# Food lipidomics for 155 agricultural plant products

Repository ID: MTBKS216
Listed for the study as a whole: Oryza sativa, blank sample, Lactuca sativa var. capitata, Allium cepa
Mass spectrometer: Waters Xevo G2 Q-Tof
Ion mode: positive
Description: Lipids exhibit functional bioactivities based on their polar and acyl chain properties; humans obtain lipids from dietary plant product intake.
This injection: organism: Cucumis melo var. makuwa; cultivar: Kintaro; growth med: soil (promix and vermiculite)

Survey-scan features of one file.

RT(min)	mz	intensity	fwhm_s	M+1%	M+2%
8.16	922.784	1.6e3	5	67	-
8.16	1068.347	7.7e2	4	101	-
8.16	894.525	5.5e2	8	-	-
8.16	964.833	4.8e2	7	-	-
8.16	768.667	4.6e2	6	-	-
8.16	1063.917	3.3e2	6	-	-
8.16	756.553	8.8e2	9	-	-
8.16	810.751	5.9e2	7	-	-
8.16	427.386	5.3e2	3	-	-
8.16	855.500	4.8e2	1	-	-
8.16	778.546	3.9e2	5	-	-
8.16	156.138	3.7e2	5	-	-
8.17	771.524	1.1e3	4	-	-
8.17	926.806	6.6e2	2	-	-
8.17	183.146	6.1e2	5	-	-
8.17	710.675	6.0e2	1	-	-
8.17	758.579	5.7e2	3	35	-
8.17	862.762	5.6e2	3	-	-
8.17	797.718	4.4e2	3	-	-
8.17	688.490	1.6e3	43	-	-
8.17	169.133	1.6e3	18	-	-
8.17	884.767	1.4e3	6	-	-
8.17	1023.890	1.4e3	5	-	-
8.17	903.773	1.2e3	7	-	-
8.17	188.957	1.0e3	16	-	-
8.17	171.154	8.4e2	1	-	-
8.17	724.696	7.5e2	5	-	-
8.17	183.150	7.5e2	6	-	-
8.17	725.683	6.7e2	1	-	-
8.17	1071.356	6.6e2	2	-	-
8.17	850.765	5.4e2	7	-	-
8.17	894.549	5.1e2	5	85	-
8.17	142.123	5.1e2	4	-	-
8.17	1242.998	3.5e2	3	-	-
8.17	963.857	3.3e2	3	-	-
8.17	409.383	1.5e3	6	33	-
8.17	774.533	7.6e2	2	-	-
8.17	886.770	6.3e2	1	-	-
8.17	1024.860	5.8e2	3	-	-
8.17	710.453	5.6e2	4	-	-
8.17	713.487	4.2e2	8	-	-
8.18	809.734	1.4e3	2	-	-
8.18	391.287	1.3e3	4	-	-
8.18	907.524	7.7e2	3	-	-
8.18	892.513	4.7e2	3	-	-
8.18	792.738	3.7e2	2	-	-
8.18	758.568	5.6e2	12	-	-
8.18	410.395	5.4e2	2	-	-
8.18	923.770	5.4e2	2	-	-
8.18	772.516	4.8e2	5	-	-
8.19	128.107	9.5e2	16	-	-
8.19	114.091	8.7e2	5	-	-
8.19	885.769	8.0e2	3	-	-
8.19	794.727	6.2e2	5	-	-
8.19	695.459	4.5e2	3	-	-
8.19	910.788	4.0e2	5	-	-
8.19	766.640	1.0e3	2	-	-
8.19	893.549	8.2e2	3	-	-
8.19	782.712	6.5e2	3	-	-
8.19	1024.894	5.9e2	3	58	-
8.19	693.453	4.8e2	7	-	-
8.19	873.571	4.3e2	9	-	-
8.19	890.051	4.2e2	2	45	-
8.19	961.822	3.7e2	3	-	-
8.20	709.666	7.4e2	5	-	-
8.20	199.167	5.7e2	4	-	-
8.20	1008.860	4.7e2	4	-	-
8.20	781.573	4.4e2	7	-	-
8.20	392.280	4.0e2	9	-	-
8.21	851.714	1.1e3	5	73	-
8.21	917.786	1.0e3	6	-	-
8.21	714.495	6.4e2	5	-	-
8.22	962.838	9.5e2	5	41	-
8.22	1022.852	5.9e2	5	-	-
8.22	890.820	5.5e2	5	-	-
8.22	573.485	3.8e2	3	-	-
8.22	861.769	3.4e2	4	-	-
8.22	909.517	3.3e2	4	-	-
8.24	916.805	1.2e3	5	52	-
8.24	139.124	5.2e2	6	-	-
8.24	902.798	5.1e2	12	-	-
8.24	758.531	4.0e2	4	-	-
8.25	942.808	1.4e3	5	46	-
8.25	796.755	7.6e2	9	-	-
8.25	156.138	5.6e2	5	-	-
8.26	988.849	1.4e3	3	73	-
8.26	886.783	9.9e2	6	-	-
8.26	893.703	8.1e2	5	-	-
8.26	929.815	7.0e2	6	-	-
8.26	190.956	6.4e2	7	-	-
8.26	1541.182	6.3e2	5	-	-
8.28	877.729	1.6e3	5	67	-
8.28	689.484	5.8e2	8	-	-
8.28	714.510	5.3e2	7	-	-
8.28	279.158	4.6e2	10	-	-
8.28	167.034	4.5e2	7	-	-
8.28	1002.893	4.2e2	7	-	-
8.28	139.120	3.8e2	9	-	-
8.28	823.765	3.6e2	7	-	-
8.29	942.824	1.4e3	5	62	22
8.29	893.543	7.9e2	6	-	-
8.29	902.823	6.5e2	9	-	-
8.29	147.927	6.1e2	7	-	-
8.29	171.150	5.1e2	14	-	-
8.29	1002.865	3.7e2	9	-	-
8.29	553.431	3.4e2	3	-	-
8.30	690.489	7.8e2	4	-	-
8.30	942.854	6.2e2	5	-	-
8.30	820.722	3.6e2	7	-	-
8.31	790.779	1.1e3	4	-	-
8.31	834.747	8.9e2	8	78	-
8.33	834.762	6.2e2	11	-	-
8.34	926.820	1.3e3	9	-	-
8.34	188.955	7.4e2	7	-	-
8.34	894.535	7.3e2	9	-	-
8.34	912.810	5.7e2	11	-	-
8.34	207.160	5.3e2	11	-	-
8.35	992.837	8.4e2	4	-	-
8.35	301.219	4.7e2	8	-	-
8.36	992.854	1.1e3	4	81	-
8.36	863.792	5.0e2	5	-	-
8.36	904.764	4.3e2	8	-	-
8.37	927.825	9.8e2	5	-	-
8.37	903.746	8.6e2	9	-	-
8.37	968.819	6.1e2	10	-	-
8.37	693.445	5.9e2	5	-	-
8.37	712.482	5.4e2	5	-	-
8.37	780.554	4.1e2	2	-	-
8.39	941.831	1.5e3	9	-	-
8.39	1014.883	5.0e2	4	-	-
8.39	895.556	3.5e2	7	-	-
8.40	149.932	9.7e2	29	-	-
8.40	838.784	5.1e2	8	52	-
8.40	713.650	4.5e2	5	-	-
8.41	170.132	7.7e2	5	-	-
8.41	149.028	6.1e2	7	-	-
8.41	1028.877	3.3e2	5	-	-
8.42	170.130	1.1e3	6	-	-
8.42	688.595	9.5e2	5	47	-
8.42	766.659	4.5e2	7	-	-
8.42	717.445	3.9e2	5	-	-
8.42	695.452	3.4e2	10	-	-
8.43	758.559	9.4e2	3	-	-
8.43	183.151	9.3e2	14	-	-
8.43	766.643	6.1e2	4	-	-
8.43	199.170	3.7e2	10	-	-
8.43	797.714	3.7e2	2	-	-
8.43	759.585	3.4e2	4	-	-
8.43	716.534	3.3e2	6	-	-
8.43	924.808	1.6e3	3	-	-
8.43	1037.904	8.1e2	4	-	-
8.43	427.374	7.7e2	4	-	-
8.43	966.838	6.9e2	2	50	-
8.43	894.555	6.0e2	4	-	-
8.43	1243.362	5.3e2	4	-	-
8.43	139.124	5.1e2	7	-	-
8.43	1206.287	4.9e2	3	-	-
8.43	836.773	3.8e2	5	-	-
8.44	996.865	1.1e3	5	-	-
8.44	190.958	1.1e3	9	-	-
8.44	780.550	7.2e2	2	-	-
8.44	714.518	6.3e2	2	-	-
8.44	778.530	5.7e2	7	-	-
8.44	977.822	5.1e2	4	-	-
8.44	1246.371	4.1e2	4	70	-
8.44	1206.340	1.6e3	4	57	-
8.44	762.706	1.5e3	3	-	-
8.44	968.849	8.8e2	4	-	-
8.44	545.506	6.2e2	3	-	-
8.44	804.752	4.7e2	2	-	-
8.44	836.752	4.4e2	4	-	-
8.44	672.643	3.9e2	2	-	-
8.44	749.614	8.4e2	3	-	-
8.44	1245.331	4.3e2	2	-	-
8.44	873.772	3.8e2	2	-	-
8.44	757.557	3.5e2	2	-	-
8.45	824.771	1.1e3	4	-	-
8.45	155.118	6.4e2	26	-	-
8.45	1022.891	4.1e2	4	-	-
8.45	862.777	3.4e2	2	-	-
8.45	151.125	6.1e2	4	-	-
8.45	695.464	5.0e2	9	-	-
8.45	301.215	4.3e2	1	-	-
8.45	749.595	3.3e2	2	-	-
8.46	128.109	9.5e2	20	-	-
8.46	864.782	7.8e2	4	-	-
8.46	764.721	7.5e2	2	-	-
8.46	1244.357	7.1e2	3	-	-
8.46	756.548	6.1e2	3	-	-
8.46	1208.331	4.9e2	6	-	-
8.46	713.493	3.7e2	3	-	-
8.46	864.791	8.1e2	5	-	-
8.46	410.391	5.3e2	4	-	-
8.47	939.795	7.4e2	2	-	-
8.47	763.704	5.5e2	3	-	-
8.47	714.509	4.5e2	2	-	-
8.47	427.381	4.3e2	2	-	-
8.47	860.747	6.1e2	4	84	-
8.47	796.727	5.6e2	4	-	-
8.47	1022.867	4.7e2	2	-	-
8.47	155.114	4.6e2	5	-	-
8.47	114.095	4.4e2	2	-	-
8.47	199.168	4.1e2	2	-	-
8.47	835.754	3.4e2	5	-	-
8.47	142.121	3.4e2	3	-	-
8.48	762.715	1.4e3	1	-	-
8.48	128.105	5.9e2	3	-	-
8.48	860.761	5.6e2	3	-	-
8.48	797.751	4.9e2	1	-	-
8.48	1243.365	4.3e2	2	-	-
8.48	891.793	5.7e2	1	-	-
8.48	812.768	5.4e2	3	-	-
8.48	838.772	4.2e2	5	-	-
8.48	155.121	3.6e2	2	-	-
8.49	812.759	5.1e2	4	-	-
8.49	919.809	4.6e2	6	-	-
8.49	392.284	3.6e2	8	-	-
8.50	427.373	5.0e2	3	-	-
8.50	756.557	4.3e2	8	-	-
8.51	689.481	6.3e2	4	-	-
8.51	869.689	5.6e2	3	-	-
8.52	783.749	8.8e2	5	55	-
8.52	965.856	8.2e2	2	-	-
8.52	710.476	6.4e2	10	-	-
8.52	852.796	6.0e2	4	-	-
8.52	978.868	5.7e2	4	-	-
8.52	766.648	4.1e2	6	-	-
8.52	712.502	4.0e2	4	-	-
8.53	170.128	1.2e3	6	-	-
8.53	783.777	1.1e3	3	-	-
8.53	863.775	7.1e2	7	-	-
8.53	410.386	6.4e2	6	-	-
8.53	1145.365	5.2e2	4	91	-
8.53	980.855	4.2e2	3	-	-
8.53	904.815	4.1e2	3	54	-
8.53	706.639	4.1e2	5	-	-
8.53	171.153	3.4e2	6	-	-
8.54	1142.369	6.5e2	4	83	-
8.54	279.162	4.0e2	7	-	-
8.55	824.761	7.4e2	3	-	-
8.55	537.443	1.6e3	5	-	-
8.55	925.786	1.3e3	4	-	-
8.55	690.513	6.8e2	7	-	-
8.55	758.564	5.9e2	5	-	-
8.55	783.571	4.0e2	4	-	-
8.55	692.498	3.4e2	3	-	-
8.56	705.634	9.4e2	7	-	-
8.56	878.801	6.4e2	6	-	-
8.56	693.439	4.0e2	7	-	-
8.57	811.753	1.4e3	9	-	-
8.57	879.743	7.7e2	3	-	-
8.57	155.120	5.5e2	6	-	-
8.57	881.799	3.4e2	4	-	-
8.58	712.488	7.4e2	4	-	-
8.58	880.727	4.9e2	3	-	-
8.58	925.757	3.8e2	6	-	-
8.58	853.805	3.6e2	4	-	-
8.59	852.789	8.4e2	8	-	-
8.59	183.148	6.9e2	8	-	-
8.59	990.868	5.6e2	6	-	-
8.59	706.631	5.6e2	3	-	-
8.60	872.536	1.0e3	2	-	-
8.60	537.457	7.1e2	2	-	-
8.60	873.571	5.4e2	5	-	-
8.60	804.749	3.7e2	3	-	-
8.61	545.507	1.1e3	4	-	-
8.61	877.792	7.9e2	4	-	-
8.61	142.124	7.3e2	2	-	-
8.61	782.727	6.3e2	3	-	-
8.61	830.698	4.9e2	3	-	-
8.61	690.501	1.0e3	6	-	-
8.61	756.546	5.5e2	2	-	-
8.61	925.578	4.7e2	4	-	-
8.61	879.723	4.4e2	4	-	-
8.61	207.158	3.9e2	4	-	-
8.61	158.152	3.6e2	4	-	-
8.61	996.858	3.4e2	1	-	-
8.61	796.740	3.4e2	4	-	-
8.62	746.674	6.6e2	3	-	-
8.62	931.821	6.4e2	2	49	-
8.62	889.783	5.5e2	3	-	-
8.62	688.651	3.9e2	5	-	-
8.62	167.037	3.7e2	3	-	-
8.62	147.929	7.7e2	5	-	-
8.62	427.372	5.1e2	2	-	-
8.62	837.768	1.1e3	6	-	-
8.62	878.798	8.4e2	1	-	-
8.62	888.795	5.1e2	5	-	-
8.62	156.137	3.6e2	3	-	-
8.63	188.958	1.1e3	7	-	-
8.63	689.504	7.0e2	1	-	-
8.63	714.486	6.6e2	3	-	-
8.63	928.845	4.8e2	2	-	-
8.63	991.879	3.4e2	6	-	-
8.63	199.168	3.4e2	2	-	-
8.63	941.845	7.8e2	2	-	-
8.63	714.501	5.9e2	7	39	-
8.63	862.773	5.8e2	6	-	-
8.63	139.126	5.8e2	2	-	-
8.63	944.842	4.9e2	5	-	-
8.63	1005.791	4.6e2	7	-	-
8.63	923.571	3.7e2	4	-	-
8.64	114.092	8.7e2	4	-	-
8.64	728.682	8.2e2	4	41	-
8.64	183.151	6.8e2	7	-	-
8.64	706.638	6.5e2	2	-	-
8.64	782.741	6.5e2	2	-	-
8.64	931.803	5.9e2	3	-	-
8.64	780.546	5.3e2	10	-	-
8.64	695.455	4.7e2	1	-	-
8.64	830.723	7.0e2	7	-	-
8.64	129.103	6.5e2	2	-	-
8.64	928.808	6.4e2	4	49	-
8.64	1035.875	6.2e2	3	-	-
8.64	727.673	6.0e2	5	-	-
8.64	895.723	5.3e2	1	-	-
8.64	838.780	4.8e2	8	-	-
8.64	712.651	4.4e2	2	-	-
8.64	889.750	4.1e2	5	-	-
8.65	942.825	1.3e3	5	-	-
8.65	395.371	8.4e2	3	-	-
8.65	1004.778	6.2e2	2	-	-
8.65	822.761	5.3e2	3	-	-
8.65	778.531	4.5e2	2	-	-
8.65	904.829	4.5e2	3	-	-
8.65	155.115	4.1e2	3	-	-
8.65	784.559	4.1e2	3	-	-
8.65	718.643	3.9e2	4	-	-
8.65	687.647	9.4e2	1	-	-
8.65	825.766	6.9e2	3	-	-
8.65	1036.896	5.5e2	6	-	-
8.65	733.659	4.7e2	5	-	-
8.65	392.288	4.4e2	2	-	-
8.66	673.584	1.6e3	5	-	-
8.66	190.958	9.8e2	6	-	-
8.66	849.781	6.5e2	2	-	-
8.66	674.597	5.6e2	3	-	-
8.66	943.876	4.8e2	2	-	-
8.66	128.106	8.7e2	8	-	-
8.66	894.546	8.2e2	2	-	-
8.66	710.472	6.6e2	5	-	-
8.66	756.557	5.8e2	2	-	-
8.66	1004.800	5.3e2	2	-	-
8.66	852.780	4.6e2	5	-	-
8.66	450.345	3.9e2	2	-	-
8.66	199.173	3.4e2	2	-	-
8.66	831.729	1.1e3	3	-	-
8.66	837.750	6.1e2	2	-	-
8.66	990.858	5.9e2	1	-	-
8.66	835.735	5.5e2	1	-	-
8.66	931.822	4.3e2	3	-	-
8.66	691.515	4.2e2	3	-	-
8.67	391.284	1.6e3	35	-	-
8.67	943.845	1.0e3	4	-	-
8.67	125.108	8.1e2	5	-	-
8.67	878.819	5.2e2	5	-	-
8.67	392.293	5.1e2	2	-	-
8.67	811.742	5.0e2	3	-	-
8.67	914.804	5.0e2	2	-	-
8.67	183.154	4.7e2	3	-	-
8.67	114.094	4.3e2	2	-	-
8.67	714.512	3.9e2	1	-	-
8.67	713.486	3.8e2	2	-	-
8.67	994.864	1.5e3	2	-	-
8.67	941.846	8.1e2	2	-	-
8.67	674.603	5.5e2	2	-	-
8.67	991.876	3.5e2	2	-	-
8.67	392.272	3.5e2	2	-	-
8.68	944.833	7.2e2	2	-	-
8.68	1017.874	6.8e2	1	-	-
8.68	877.789	5.4e2	4	-	-
8.68	778.518	4.3e2	3	-	-
8.68	756.552	6.9e2	7	-	-
8.68	171.152	6.0e2	3	-	-
8.68	848.767	5.0e2	4	-	-
8.68	852.794	4.7e2	2	55	-
8.68	904.817	4.4e2	2	-	-
8.68	762.738	3.4e2	1	-	-
8.68	960.819	3.3e2	2	-	-
8.69	149.935	8.8e2	2	-	-
8.69	837.768	7.9e2	2	-	-
8.69	943.831	1.2e3	2	-	-
8.69	862.780	1.2e3	3	-	-
8.69	877.802	6.4e2	3	-	-
8.69	716.532	5.3e2	3	-	-
8.69	137.104	4.3e2	4	-	-
8.69	780.535	3.7e2	2	-	-
8.69	850.761	3.7e2	2	-	-
8.69	198.161	3.5e2	2	-	-
8.70	893.541	1.1e3	10	90	-
8.70	155.121	6.9e2	3	-	-
8.70	111.089	5.5e2	3	-	-
8.70	712.500	5.2e2	3	-	-
8.70	392.283	5.2e2	6	-	-
8.70	970.842	4.7e2	5	-	-
8.70	918.837	4.7e2	5	-	-
8.70	1016.871	4.5e2	3	-	-
8.70	199.164	3.8e2	1	-	-
8.70	879.719	3.5e2	2	-	-
8.70	928.825	1.0e3	6	45	-
